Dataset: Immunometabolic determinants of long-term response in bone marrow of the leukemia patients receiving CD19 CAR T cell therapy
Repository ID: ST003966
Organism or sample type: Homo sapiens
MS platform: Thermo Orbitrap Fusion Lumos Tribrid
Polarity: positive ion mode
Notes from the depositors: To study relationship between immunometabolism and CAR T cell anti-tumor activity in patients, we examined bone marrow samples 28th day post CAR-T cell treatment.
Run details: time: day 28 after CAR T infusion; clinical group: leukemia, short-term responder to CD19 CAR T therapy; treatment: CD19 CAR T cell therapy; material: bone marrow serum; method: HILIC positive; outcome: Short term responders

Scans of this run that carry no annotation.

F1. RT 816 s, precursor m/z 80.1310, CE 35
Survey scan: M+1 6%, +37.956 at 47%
mz = [44.046,51.061,58.070,60.074,62.088,76.890]
ab = [409,80,89,350,1000,91]

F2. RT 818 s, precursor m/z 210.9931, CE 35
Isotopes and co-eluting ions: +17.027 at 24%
mz = [43.018,49.983,52.919,55.054,67.054,81.070,82.888,90.943,95.085,197.134]
ab = [884,509,438,643,650,1000,528,558,928,585]

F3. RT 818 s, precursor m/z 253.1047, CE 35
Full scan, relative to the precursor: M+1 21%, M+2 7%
mz = [45.029,50.941,85.945,86.945,97.066,127.956,128.956,145.966,146.966,163.977,164.976,179.874,187.977,188.977,206.989,238.080,253.104]
ab = [135,125,208,169,152,183,230,339,520,141,192,129,154,212,156,340,1000]

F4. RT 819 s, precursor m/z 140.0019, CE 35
mz = [42.034,44.049,45.934,54.032,57.070,79.976,83.060,89.107,98.984,112.112]
ab = [318,273,311,335,423,364,573,285,1000,355]

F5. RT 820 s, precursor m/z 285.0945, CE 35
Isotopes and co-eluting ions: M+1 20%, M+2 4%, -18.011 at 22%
mz = [82.104,130.148,130.154,149.097,198.222,205.938,240.064,253.067,257.062,266.822,267.085,268.090,276.947,285.094]
ab = [154,168,153,171,145,146,168,378,179,158,164,417,146,1000]

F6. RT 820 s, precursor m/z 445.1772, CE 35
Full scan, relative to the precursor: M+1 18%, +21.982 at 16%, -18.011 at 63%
mz = [59.060,59.062,60.056,62.083,83.085,87.121,149.104,149.953,193.977,201.046,219.057,228.144,245.072,246.073,273.067,291.078,324.784,445.177]
ab = [124,38,25,21,35,23,22,26,26,392,1000,33,656,24,81,139,27,147]

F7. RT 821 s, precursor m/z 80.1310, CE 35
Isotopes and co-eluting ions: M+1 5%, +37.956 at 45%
mz = [44.046,49.948,60.074,60.923,62.088,67.937]
ab = [361,69,270,71,1000,75]

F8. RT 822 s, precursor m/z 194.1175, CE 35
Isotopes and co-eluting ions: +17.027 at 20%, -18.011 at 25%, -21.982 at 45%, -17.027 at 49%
mz = [53.959,58.065,64.051,107.064,110.079,134.059,151.062,152.178,152.960,194.117]
ab = [267,1000,252,273,290,505,482,289,319,519]

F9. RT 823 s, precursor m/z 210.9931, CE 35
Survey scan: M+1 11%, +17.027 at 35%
mz = [43.018,50.959,55.054,57.070,67.054,81.070,93.937,95.085,108.131,109.064,134.068]
ab = [463,306,1000,351,389,728,276,517,314,366,311]

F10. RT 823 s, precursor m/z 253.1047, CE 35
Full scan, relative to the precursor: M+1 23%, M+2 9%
mz = [45.033,54.960,65.996,85.945,121.956,127.956,128.956,145.966,146.966,164.977,188.977,193.866,197.147,206.988,238.081,253.104]
ab = [155,112,126,160,127,282,334,235,338,172,393,111,111,323,332,1000]

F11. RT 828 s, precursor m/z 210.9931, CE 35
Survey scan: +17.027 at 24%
mz = [43.018,54.950,54.962,55.054,67.054,81.070,93.069,95.085]
ab = [427,495,470,819,1000,745,564,912]

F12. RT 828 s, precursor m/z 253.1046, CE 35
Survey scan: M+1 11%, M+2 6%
mz = [55.975,85.945,104.025,115.051,127.956,128.956,145.966,146.967,152.874,163.977,164.977,168.958,169.093,188.977,206.988,230.004,238.081,253.104]
ab = [140,136,146,166,195,372,378,459,140,189,271,168,138,292,211,130,477,1000]

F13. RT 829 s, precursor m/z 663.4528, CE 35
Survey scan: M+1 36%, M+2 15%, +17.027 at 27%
mz = [98.070,147.117,151.868,247.965,251.047,253.221,307.110,327.056,327.078,383.112,383.140,439.203,456.062,495.223,495.265,551.328,607.390,663.453]
ab = [18,26,21,26,64,22,39,39,735,46,884,896,22,34,1000,327,371,240]

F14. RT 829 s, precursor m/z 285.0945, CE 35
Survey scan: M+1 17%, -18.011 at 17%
mz = [80.026,80.067,117.936,120.838,153.831,176.965,239.052,253.068,257.062,268.091,285.093]
ab = [198,189,191,229,239,196,208,532,287,581,1000]

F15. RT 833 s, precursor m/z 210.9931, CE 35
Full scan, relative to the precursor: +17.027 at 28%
mz = [43.018,52.957,55.054,67.054,81.069,88.974,95.085,140.113]
ab = [499,394,815,972,634,449,1000,449]

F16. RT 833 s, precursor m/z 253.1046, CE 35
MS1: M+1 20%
mz = [51.016,69.038,85.945,86.945,98.874,127.956,128.956,145.966,146.966,163.159,164.977,187.977,188.977,206.989,238.081,253.104]
ab = [121,116,136,212,122,240,290,406,632,134,129,207,359,300,353,1000]

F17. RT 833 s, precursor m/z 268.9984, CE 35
mz = [86.068,104.992,128.997,139.059,181.035,184.034,213.037,241.068,242.258]
ab = [94,790,98,107,108,157,441,1000,107]

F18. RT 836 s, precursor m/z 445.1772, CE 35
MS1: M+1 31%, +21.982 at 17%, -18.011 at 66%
mz = [59.060,79.011,83.085,155.810,187.012,201.046,219.056,245.072,272.891,273.067,291.078,379.181,409.271,445.176]
ab = [124,22,49,20,28,468,1000,828,26,61,143,26,26,142]

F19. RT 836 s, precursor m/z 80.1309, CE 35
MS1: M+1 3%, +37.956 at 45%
mz = [44.046,60.074,61.898,62.088]
ab = [245,232,107,1000]

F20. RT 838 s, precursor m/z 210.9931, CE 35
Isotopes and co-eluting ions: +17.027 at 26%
mz = [43.018,49.017,51.053,55.054,59.062,67.054,81.070,95.085,165.009]
ab = [708,381,335,851,347,744,1000,821,320]

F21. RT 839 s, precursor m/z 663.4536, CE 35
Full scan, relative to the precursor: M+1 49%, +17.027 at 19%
mz = [90.921,147.116,241.759,251.047,255.144,263.279,307.110,327.078,383.140,418.909,439.203,495.223,495.266,495.309,531.001,551.328,607.391,663.453]
ab = [20,31,16,49,16,18,37,591,806,17,778,29,1000,35,18,317,322,190]

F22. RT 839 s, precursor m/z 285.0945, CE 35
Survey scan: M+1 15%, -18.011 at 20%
mz = [135.117,139.927,145.188,253.068,255.865,257.063,268.091,285.094]
ab = [154,156,156,352,197,309,473,1000]

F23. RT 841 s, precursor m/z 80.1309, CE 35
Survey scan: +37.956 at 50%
mz = [44.046,60.074,61.907,62.088]
ab = [277,208,67,1000]

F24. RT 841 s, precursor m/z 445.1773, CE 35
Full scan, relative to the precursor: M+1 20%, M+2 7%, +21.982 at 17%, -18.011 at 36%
mz = [59.060,60.055,76.873,83.085,90.045,135.043,201.046,219.056,245.072,273.067,291.078,316.918,445.176]
ab = [142,37,22,24,22,24,510,1000,761,93,114,24,148]

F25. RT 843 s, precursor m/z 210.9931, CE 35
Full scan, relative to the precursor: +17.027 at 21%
mz = [44.925,55.054,67.054,76.077,81.070,95.085,102.859,109.101,151.123]
ab = [452,1000,798,537,517,948,555,604,530]

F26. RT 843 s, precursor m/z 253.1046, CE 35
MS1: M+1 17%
mz = [55.047,63.950,72.001,85.945,86.945,127.955,128.956,145.966,146.966,164.976,166.856,188.978,206.989,209.039,238.081,245.800,253.104]
ab = [101,106,101,151,128,182,309,287,364,122,107,173,291,108,352,112,1000]

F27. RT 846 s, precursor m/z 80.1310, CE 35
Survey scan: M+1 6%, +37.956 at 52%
mz = [42.042,44.046,60.074,62.088]
ab = [83,268,206,1000]

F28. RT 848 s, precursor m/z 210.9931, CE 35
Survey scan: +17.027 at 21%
mz = [46.042,55.054,61.029,67.054,81.070,88.037,92.887,95.049,95.085,98.091,161.065,161.907,198.047,205.101,208.906]
ab = [410,960,498,965,757,417,448,439,1000,449,431,456,403,479,389]

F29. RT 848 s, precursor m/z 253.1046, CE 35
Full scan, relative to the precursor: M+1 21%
mz = [54.075,86.945,95.085,128.956,145.966,146.966,163.977,164.977,188.977,205.987,206.988,218.228,238.080,253.104]
ab = [116,231,123,268,317,628,247,349,155,244,590,122,245,1000]

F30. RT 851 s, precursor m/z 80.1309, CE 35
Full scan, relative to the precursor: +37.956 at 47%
mz = [44.046,44.061,60.074,62.088]
ab = [310,86,252,1000]

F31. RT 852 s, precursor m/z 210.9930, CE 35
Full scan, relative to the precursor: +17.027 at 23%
mz = [41.038,43.018,43.030,55.054,67.054,85.945,95.085,109.101,113.005,117.118,145.113,159.799]
ab = [645,843,608,1000,694,567,807,647,546,522,559,585]

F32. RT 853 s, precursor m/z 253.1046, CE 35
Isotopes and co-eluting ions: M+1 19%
mz = [81.948,85.945,86.945,89.059,91.928,93.093,127.956,128.956,145.966,146.966,164.977,188.977,206.987,238.080,253.104]
ab = [109,128,136,120,103,110,264,388,491,603,208,352,183,393,1000]

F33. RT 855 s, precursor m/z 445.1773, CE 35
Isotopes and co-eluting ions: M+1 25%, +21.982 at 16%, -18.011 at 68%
mz = [59.060,60.055,69.070,75.942,83.085,113.059,168.800,201.046,219.057,245.072,273.067,291.078,297.181,445.177]
ab = [141,20,20,20,44,30,21,429,1000,883,49,168,25,184]

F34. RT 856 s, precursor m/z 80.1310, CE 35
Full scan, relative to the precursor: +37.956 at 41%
mz = [44.046,51.944,60.074,62.088]
ab = [274,76,242,1000]

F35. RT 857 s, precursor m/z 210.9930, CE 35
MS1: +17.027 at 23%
mz = [43.018,55.008,55.054,67.054,81.070,95.085,203.115]
ab = [576,380,693,704,509,1000,361]

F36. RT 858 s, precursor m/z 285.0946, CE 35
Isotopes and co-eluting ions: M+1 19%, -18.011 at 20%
mz = [49.977,87.941,120.047,253.068,257.063,268.091,285.094]
ab = [154,151,177,582,342,442,1000]

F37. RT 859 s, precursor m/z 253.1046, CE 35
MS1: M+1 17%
mz = [46.901,73.048,91.977,127.955,128.956,145.966,146.966,160.007,163.977,164.977,180.838,187.976,188.977,205.987,206.989,238.081,245.843,253.104]
ab = [94,96,103,286,368,457,496,96,158,255,100,145,356,144,275,272,119,1000]

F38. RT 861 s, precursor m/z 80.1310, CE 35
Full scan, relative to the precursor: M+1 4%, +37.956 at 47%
mz = [44.046,60.074,62.054,62.088]
ab = [329,275,83,1000]

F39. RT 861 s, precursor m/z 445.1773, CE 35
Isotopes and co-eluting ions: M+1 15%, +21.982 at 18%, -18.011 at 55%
mz = [59.060,60.056,71.040,73.028,75.959,83.085,126.064,128.842,201.046,219.057,243.839,245.072,273.067,291.078,445.177]
ab = [121,23,22,23,19,44,18,19,467,1000,19,700,91,132,168]

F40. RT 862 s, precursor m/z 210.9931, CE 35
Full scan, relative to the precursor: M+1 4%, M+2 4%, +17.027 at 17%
mz = [43.018,54.896,55.054,57.053,67.054,81.070,84.888,95.085,109.101,131.156]
ab = [349,306,1000,321,525,489,330,634,361,356]

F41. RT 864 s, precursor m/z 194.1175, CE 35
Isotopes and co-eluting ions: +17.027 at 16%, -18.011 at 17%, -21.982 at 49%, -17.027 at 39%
mz = [46.028,48.024,58.065,60.913,107.073,133.008,134.060,151.062,157.868,157.876,158.957,165.145,166.086,194.118]
ab = [326,340,829,312,325,329,794,1000,330,358,334,423,435,812]

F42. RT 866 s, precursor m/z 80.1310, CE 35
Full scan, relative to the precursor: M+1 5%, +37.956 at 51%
mz = [41.977,44.046,60.074,62.088]
ab = [83,304,299,1000]

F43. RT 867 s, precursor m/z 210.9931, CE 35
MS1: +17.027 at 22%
mz = [43.018,55.054,67.054,81.070,95.085]
ab = [472,1000,813,670,647]

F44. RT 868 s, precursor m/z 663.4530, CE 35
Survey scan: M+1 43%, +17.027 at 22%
mz = [147.117,170.077,251.046,307.109,323.716,327.077,347.135,383.140,420.915,439.202,465.528,495.223,495.265,495.308,551.327,607.390,613.096,663.452]
ab = [45,18,65,31,19,648,21,813,19,808,17,32,1000,20,324,353,18,228]

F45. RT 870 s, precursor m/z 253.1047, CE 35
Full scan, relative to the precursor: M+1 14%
mz = [47.939,54.969,85.945,86.945,127.956,128.956,135.954,145.966,146.966,146.972,164.977,187.977,188.977,205.987,206.988,238.081,253.104]
ab = [121,122,233,174,399,519,131,363,645,128,168,138,408,141,394,355,1000]

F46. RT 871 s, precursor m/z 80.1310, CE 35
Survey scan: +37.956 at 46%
mz = [42.042,44.046,54.970,60.074,60.935,62.088,70.060]
ab = [123,435,113,225,85,1000,84]

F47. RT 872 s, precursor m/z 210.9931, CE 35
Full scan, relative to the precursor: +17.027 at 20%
mz = [43.018,55.054,67.054,81.070,95.060,95.085,109.101]
ab = [455,753,594,551,306,1000,391]

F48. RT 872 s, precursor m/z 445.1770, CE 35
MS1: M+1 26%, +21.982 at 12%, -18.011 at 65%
mz = [59.060,83.085,112.104,157.109,201.046,203.061,219.057,245.073,273.068,291.078,369.338,445.178]
ab = [96,43,18,17,411,28,1000,687,68,123,19,178]

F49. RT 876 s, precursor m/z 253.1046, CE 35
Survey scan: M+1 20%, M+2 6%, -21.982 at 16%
mz = [55.054,86.945,103.956,126.016,127.955,128.956,145.966,146.966,163.977,164.977,187.977,188.977,206.988,238.081,253.104]
ab = [113,248,113,112,446,493,508,778,197,260,208,517,390,449,1000]

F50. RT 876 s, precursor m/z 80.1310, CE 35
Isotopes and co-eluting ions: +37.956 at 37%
mz = [42.042,44.046,44.983,48.962,53.064,60.074,62.088]
ab = [114,357,100,84,96,333,1000]

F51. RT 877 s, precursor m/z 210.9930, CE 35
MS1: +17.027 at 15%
mz = [43.018,55.054,67.054,69.070,78.040,81.070,93.044,95.085,129.059,159.815,182.010,203.815]
ab = [353,365,873,356,306,686,328,1000,342,300,304,311]

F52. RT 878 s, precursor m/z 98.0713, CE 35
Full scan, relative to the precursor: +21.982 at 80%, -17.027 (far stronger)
mz = [52.950,98.071]
ab = [520,1000]

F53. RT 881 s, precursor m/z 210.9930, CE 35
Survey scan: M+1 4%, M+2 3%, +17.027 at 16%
mz = [43.018,55.054,67.054,69.070,81.070,95.085,101.993,108.014,111.080,138.033]
ab = [542,1000,460,346,352,517,336,335,386,324]

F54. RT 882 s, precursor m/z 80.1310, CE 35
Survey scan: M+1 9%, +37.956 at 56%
mz = [44.046,60.074,62.088]
ab = [380,179,1000]

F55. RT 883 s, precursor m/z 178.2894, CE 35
mz = [55.903,58.065,61.903,91.054,106.945]
ab = [427,427,388,1000,388]

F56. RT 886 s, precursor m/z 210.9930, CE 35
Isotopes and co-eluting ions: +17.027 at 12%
mz = [41.038,43.018,52.994,55.054,57.068,57.070,61.903,67.054,69.070,81.070,95.085,116.886]
ab = [461,688,467,825,406,400,397,890,876,1000,907,516]

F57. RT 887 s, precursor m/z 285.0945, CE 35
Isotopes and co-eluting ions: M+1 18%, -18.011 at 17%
mz = [62.908,63.948,85.949,125.144,157.982,180.954,231.786,253.068,257.062,259.817,268.091,285.094]
ab = [104,94,103,110,122,118,113,328,234,116,350,1000]

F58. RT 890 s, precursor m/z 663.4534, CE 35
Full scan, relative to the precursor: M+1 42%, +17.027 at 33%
mz = [147.117,160.056,185.022,194.061,212.868,251.046,307.109,327.078,354.861,383.140,439.203,440.206,495.222,495.265,551.328,607.390,663.452]
ab = [29,12,12,16,12,55,25,690,14,755,778,14,24,1000,302,299,199]

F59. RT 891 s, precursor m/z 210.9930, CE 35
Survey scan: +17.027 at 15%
mz = [43.018,51.022,55.054,67.054,79.054,81.070,86.043,87.035,95.085,122.096,176.095,183.064,184.793]
ab = [481,388,737,849,355,1000,280,284,670,281,320,384,301]

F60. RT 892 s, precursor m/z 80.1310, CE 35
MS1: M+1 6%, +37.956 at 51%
mz = [44.046,60.074,62.088]
ab = [278,173,1000]
